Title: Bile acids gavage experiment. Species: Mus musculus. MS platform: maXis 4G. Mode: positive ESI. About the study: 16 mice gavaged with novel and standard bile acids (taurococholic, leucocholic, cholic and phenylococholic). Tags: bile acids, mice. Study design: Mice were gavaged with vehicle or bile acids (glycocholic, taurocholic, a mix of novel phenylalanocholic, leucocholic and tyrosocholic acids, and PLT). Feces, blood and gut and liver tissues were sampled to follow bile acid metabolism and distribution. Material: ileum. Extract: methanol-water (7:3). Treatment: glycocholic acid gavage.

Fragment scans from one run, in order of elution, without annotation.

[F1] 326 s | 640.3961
135.120 5
209.148 5
230.066 6
242.165 6
337.247 8
338.247 7
355.263 100
356.263 27
357.274 9
373.275 53
374.273 19
408.170 5
426.178 5
426.316 10
427.338 6
431.312 6
445.184 5
638.393 5

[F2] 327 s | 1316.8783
355.256 11
373.271 20
464.273 17
480.268 13
482.285 15
483.293 15
498.274 15
498.340 33
499.286 11
500.243 16
500.303 100
501.308 38
502.297 21
817.586 20
818.585 15
908.591 38
909.589 33
910.586 11

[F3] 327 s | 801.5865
213.166 1
245.155 3
259.167 1
319.244 2
337.249 4
338.251 1
355.262 100
356.265 26
357.269 6
358.269 1
373.272 49
374.278 15
375.275 2
391.244 3

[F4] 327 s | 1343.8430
373.283 8
391.297 7
426.331 8
431.283 8
512.289 6
522.286 10
523.273 6
523.312 5
524.346 6
525.348 6
526.378 7
817.576 8
839.575 100
840.486 9
840.585 42
841.587 15
932.589 6
1289.589 6

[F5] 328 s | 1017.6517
355.265 10
373.275 15
374.267 8
397.301 8
415.316 31
433.267 7
433.328 100
434.341 15
469.306 5
470.288 7
482.252 5
482.293 6
498.272 7
608.343 6
609.354 18
610.300 6
611.309 6
613.317 8

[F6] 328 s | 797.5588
101.072 3
213.167 3
229.140 4
245.155 4
248.184 3
319.250 4
337.252 3
353.248 4
355.263 100
356.264 14
357.276 4
371.246 5
372.257 3
373.268 37
374.289 5
388.314 4
389.265 8
391.266 4

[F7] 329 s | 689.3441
146.063 8
174.057 12
192.066 25
193.065 9
208.067 12
213.168 13
227.143 12
279.153 12
319.240 15
337.252 34
338.253 15
355.263 24
373.271 14
431.276 18
462.266 100
463.271 22
464.267 10
671.325 9

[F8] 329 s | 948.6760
132.104 100
203.179 13
355.266 19
373.272 13
496.349 12
520.268 18
522.295 19
538.281 69
538.354 31
539.284 32
540.260 15
540.321 13
540.392 93
541.263 12
541.394 40
542.353 14
542.393 13
544.278 14

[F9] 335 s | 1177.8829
126.057 3
159.047 3
209.088 3
274.060 3
347.261 2
357.227 3
357.278 100
358.281 13
359.288 6
375.288 22
376.292 6
431.269 6
464.284 3
522.278 3
538.316 3
749.040 2
785.594 6
817.614 2

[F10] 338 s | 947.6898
205.098 8
355.262 6
431.271 6
468.340 8
482.305 8
486.355 19
504.364 34
505.375 13
522.287 10
522.376 100
523.379 34
524.378 7
538.255 10
539.287 9
540.298 11
540.385 17
544.259 8
544.359 15

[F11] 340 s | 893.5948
159.097 5
239.143 5
355.252 8
355.285 6
356.268 5
373.271 7
374.270 5
429.303 6
431.281 8
464.287 9
482.346 6
484.372 5
485.306 100
486.237 5
486.315 27
487.304 15
489.206 5
510.263 9

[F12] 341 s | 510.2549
110.073 5
111.046 8
138.054 14
213.164 11
215.143 5
226.127 7
251.134 6
254.121 13
255.208 5
258.148 6
281.122 5
300.122 36
364.217 7
367.195 14
413.203 47
414.192 7
415.213 7
510.254 100
